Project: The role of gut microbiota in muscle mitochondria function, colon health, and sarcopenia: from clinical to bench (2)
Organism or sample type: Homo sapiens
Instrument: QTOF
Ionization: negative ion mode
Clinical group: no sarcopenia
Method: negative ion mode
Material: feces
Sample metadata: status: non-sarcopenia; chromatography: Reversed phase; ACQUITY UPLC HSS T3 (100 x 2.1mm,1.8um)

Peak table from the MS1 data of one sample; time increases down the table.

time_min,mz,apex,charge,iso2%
2.97,201.835,5.5e2,-,-
2.97,311.055,5.4e2,-,-
2.97,359.076,5.4e2,-,-
2.98,119.018,4.8e2,-,-
2.98,236.093,3.7e2,-,-
2.98,203.886,3.4e2,-,-
2.98,245.895,2.8e2,-,-
3.00,243.172,3.4e2,-,-
3.00,217.851,2.9e2,-,-
3.01,166.866,3.3e2,-,-
3.01,581.130,2.9e2,-,-
3.02,551.118,3.5e2,-,-
3.02,137.025,1.2e3,-,-
3.02,93.035,1.2e3,-,-
3.02,124.017,4.3e2,-,-
3.02,303.032,4.1e2,-,-
3.02,241.108,3.1e2,-,-
3.02,181.015,2.8e2,-,-
3.03,265.085,6.5e2,-,-
3.03,285.133,4.4e2,-,-
3.03,241.041,4.2e2,-,-
3.04,244.028,7.9e2,-,-
3.04,704.285,6.4e2,-,-
3.04,82.071,5.5e2,-,-
3.05,182.076,1.2e3,-,-
3.05,341.070,4.0e2,-,-
3.06,322.130,7.8e2,-,-
3.06,528.152,7.1e2,-,-
3.06,181.050,5.0e2,-,-
3.06,203.092,4.7e2,-,-
3.06,1039.359,4.2e2,-,-
3.06,963.376,3.5e2,-,-
3.06,230.103,3.2e2,-,-
3.07,501.269,1.2e3,1,-
3.07,555.170,9.1e2,-,-
3.07,564.263,7.4e2,-,-
3.07,552.196,4.7e2,-,-
3.07,243.124,3.6e2,-,-
3.07,1042.335,2.9e2,-,-
3.07,590.143,4.2e2,-,-
